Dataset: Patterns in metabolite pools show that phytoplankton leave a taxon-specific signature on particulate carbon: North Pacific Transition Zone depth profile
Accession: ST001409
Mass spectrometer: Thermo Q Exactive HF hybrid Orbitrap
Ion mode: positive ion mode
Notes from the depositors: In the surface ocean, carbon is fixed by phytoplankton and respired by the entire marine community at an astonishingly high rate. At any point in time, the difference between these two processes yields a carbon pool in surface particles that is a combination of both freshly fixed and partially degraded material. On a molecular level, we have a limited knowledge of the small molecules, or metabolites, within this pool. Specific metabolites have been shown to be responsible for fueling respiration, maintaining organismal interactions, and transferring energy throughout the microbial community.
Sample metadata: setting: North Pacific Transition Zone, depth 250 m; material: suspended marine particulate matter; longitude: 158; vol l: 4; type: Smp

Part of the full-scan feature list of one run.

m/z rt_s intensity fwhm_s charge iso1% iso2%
101.108 655 7.6e5 4 - - -
608.059 655 6.5e5 31 - - -
871.078 655 6.4e5 28 - - -
87.092 655 5.5e5 6 - - -
447.052 655 5.2e5 32 - - -
364.552 655 3.2e5 31 - - -
366.549 655 3.0e5 35 - - -
313.545 655 2.7e5 28 - - -
126.103 655 2.6e5 4 - - -
179.074 655 2.5e5 15 1 11 -
172.144 655 2.3e5 4 - - -
711.569 655 2.0e5 26 - - -
473.554 655 2.0e5 22 - - -
550.562 655 1.6e5 19 - - -
131.118 655 1.5e5 5 - - -
73.077 656 1.2e6 4 - - -
85.077 656 6.7e5 4 - - -
130.098 656 5.9e5 5 1 6 -
99.092 656 4.8e5 5 - - -
128.118 656 4.3e5 4 - - -
103.087 656 4.1e5 5 - - -
144.113 656 3.7e5 5 - - -
151.087 656 3.0e5 5 - - -
416.556 656 2.8e5 24 - - -
310.550 656 2.4e5 33 - - -
88.087 656 2.3e5 4 - - -
708.074 656 2.2e5 35 - - -
874.572 656 2.0e5 21 1 76 56
115.087 656 1.9e5 4 - - -
164.128 656 1.6e5 4 1 20 -
869.081 656 1.6e5 26 - - -
444.057 657 1.5e6 41 1 37 -
418.553 657 6.9e5 31 - - -
420.550 657 4.6e5 31 - - -
152.983 657 3.9e5 13 1 13 75
121.076 657 2.0e5 5 - - -
170.994 657 1.6e5 15 - - -
139.098 657 1.5e5 5 - - -
71.061 657 1.1e6 4 - - -
606.062 657 9.0e5 28 - - -
604.065 657 5.4e5 31 - - -
86.072 657 4.4e5 4 - - -
198.004 657 4.3e5 11 - - -
870.080 657 3.7e5 29 - - -
95.044 657 2.9e5 6 - - -
156.984 657 2.8e5 16 - - -
183.984 657 2.2e5 12 - - -
219.960 657 2.0e5 13 - - -
94.546 657 1.9e5 8 - - -
181.986 657 1.9e5 11 - - -
209.987 657 1.9e5 17 - - -
166.957 657 1.7e5 11 1 17 39
122.547 657 1.6e5 6 - - -
194.010 658 2.1e6 20 1 13 82
607.060 658 1.0e6 31 - - -
198.011 658 9.7e5 20 1 6 33
60.064 658 6.7e5 5 - - -
114.559 658 4.7e5 13 - - -
503.051 658 3.9e5 40 - - -
205.986 658 3.7e5 12 1 13 106
714.565 658 2.8e5 28 - - -
60.058 658 2.5e5 5 - - -
878.068 658 2.4e5 24 - - -
821.070 658 1.8e5 28 1 16 76
209.981 658 1.7e5 12 - - -
181.038 659 6.1e5 45 - - -
417.555 659 4.8e5 29 - - -
609.057 659 4.8e5 31 1 47 -
88.064 659 1.6e5 61 - - -
365.550 660 3.8e5 29 - - -
389.056 660 2.9e5 43 - - -
392.052 660 2.8e5 28 - - -
662.061 660 2.5e5 36 - - -
819.073 660 1.9e5 30 - - -
448.051 661 1.1e6 41 - - -
557.053 661 3.7e5 32 1 39 -
289.929 665 2.5e5 5 1 20 53
159.017 665 1.9e5 14 - - -
186.028 665 1.8e5 31 - - -
287.932 665 1.6e5 5 1 18 -
182.033 666 4.1e6 31 1 10 46
93.074 666 2.7e6 6 1 3 -
132.077 666 8.8e5 6 1 5 -
141.006 666 5.9e5 31 1 12 48
176.092 666 3.0e5 6 - - -
197.096 666 1.7e5 6 - - -
90.056 666 1.7e5 7 - - -
190.108 670 1.9e5 9 - - -
157.074 670 2.1e6 10 1 7 9
111.069 670 6.1e5 10 1 5 -
97.992 670 4.3e5 24 - - -
240.023 670 2.3e5 30 - - -
156.077 670 1.6e5 11 - - -
258.110 671 4.6e5 8 1 11 -
198.997 671 1.8e5 21 1 20 -
129.066 671 1.6e5 54 - - -
90.092 677 5.1e5 36 - - -
126.022 678 1.7e5 17 - - -
88.076 679 3.1e5 22 - - -
218.139 680 2.0e5 9 - - -
130.047 681 2.1e5 18 - - -
171.113 682 1.3e6 216 - - -
125.071 682 4.2e5 330 1 9 -
165.114 682 1.6e5 314 - - -
186.124 685 3.6e5 248 - - -
194.118 691 3.1e5 657 - - -
95.061 692 2.3e6 214 1 6 -
111.056 692 2.9e5 30 - - -
209.048 692 2.3e5 9 - - -
106.087 692 1.6e5 216 - - -
88.076 693 3.3e5 19 - - -
62.061 694 1.6e7 51 - - -
147.076 694 4.6e5 10 1 6 -
130.050 694 2.8e5 10 - - -
212.095 697 2.0e7 146 1 7 -
373.093 697 1.6e5 29 - - -
372.190 698 1.4e6 10 - - -
312.041 698 1.2e6 44 1 4 -
63.064 698 4.5e5 36 - - -
377.146 698 2.4e5 8 - - -
371.187 698 1.8e5 9 - - -
194.085 698 1.5e5 184 - - -
377.133 699 2.3e5 9 1 14 14
273.148 700 1.9e5 17 - - -
202.108 701 1.7e5 9 - - -
130.159 702 1.8e5 232 - - -
178.123 702 1.7e5 59 - - -
131.118 702 1.6e5 212 - - -
102.128 703 1.5e6 219 1 7 -
97.992 703 4.0e5 18 - - -
239.139 703 1.5e5 185 - - -
90.055 707 2.2e5 12 - - -
275.091 707 1.9e5 211 - - -
216.123 707 1.5e5 10 - - -
104.071 711 6.1e5 201 1 6 -
88.113 721 2.4e6 64 1 6 -
88.076 721 3.5e5 70 - - -
148.060 724 1.3e6 7 1 6 -
111.056 725 2.9e5 103 - - -
74.061 728 1.8e5 85 - - -
103.956 736 1.7e5 83 - - -
383.218 736 1.5e5 215 - - -
416.051 737 2.0e5 9 1 27 -
400.244 737 1.7e5 216 - - -
353.056 737 2.4e6 10 1 11 2
64.016 745 3.4e5 85 - - -
148.060 748 1.6e6 8 1 6 -
130.050 748 3.4e5 7 - - -
84.045 748 2.3e5 8 - - -
372.190 749 3.6e5 9 - - -
418.160 750 2.6e5 10 1 16 15
87.092 751 4.5e6 4 - - -
101.071 751 2.0e6 4 1 4 -
112.087 751 1.2e6 214 - - -
124.087 751 9.0e5 220 - - -
126.103 751 7.6e5 4 - - -
126.066 751 5.5e5 216 - - -
111.092 751 5.5e5 4 - - -
98.072 751 5.1e5 10 - - -
103.087 751 4.8e5 4 - - -
102.067 751 4.8e5 4 - - -
99.056 751 4.3e5 180 - - -
97.077 751 4.2e5 122 - - -
129.102 751 4.0e5 4 - - -
89.071 751 4.0e5 4 - - -
117.066 751 3.5e5 4 - - -
104.082 751 3.3e5 66 - - -
113.071 751 3.2e5 115 - - -
128.082 751 2.8e5 4 - - -
75.056 751 2.7e5 4 - - -
115.087 751 2.3e5 9 - - -
142.098 751 2.3e5 5 - - -
117.103 751 2.1e5 6 - - -
127.087 751 2.1e5 5 - - -
140.082 751 2.0e5 6 - - -
109.076 751 2.0e5 216 - - -
113.108 751 2.0e5 4 - - -
131.082 751 2.0e5 10 - - -
166.098 751 1.8e5 244 - - -
154.098 751 1.7e5 4 - - -
116.082 751 1.7e5 4 - - -
122.072 751 1.7e5 11 - - -
90.092 753 5.8e5 201 - - -
74.061 753 1.6e5 15 - - -
192.062 757 2.7e5 185 - - -
179.054 757 1.9e5 184 1 12 -
74.061 767 1.7e5 31 - - -
312.041 771 5.3e5 116 1 5 -
63.064 784 3.0e5 30 - - -
227.082 794 4.4e5 7 1 11 14
173.031 804 2.4e5 7 - - -
151.035 813 6.3e5 216 - - -
111.056 814 2.6e5 33 - - -
167.068 827 1.5e5 215 - - -
164.067 830 1.5e7 215 1 11 1
62.061 830 1.1e7 122 1 2 -
353.936 830 2.0e6 272 - - -
355.934 830 8.5e5 270 - - -
64.017 830 3.9e5 94 - - -
313.000 830 3.7e5 177 1 29 -
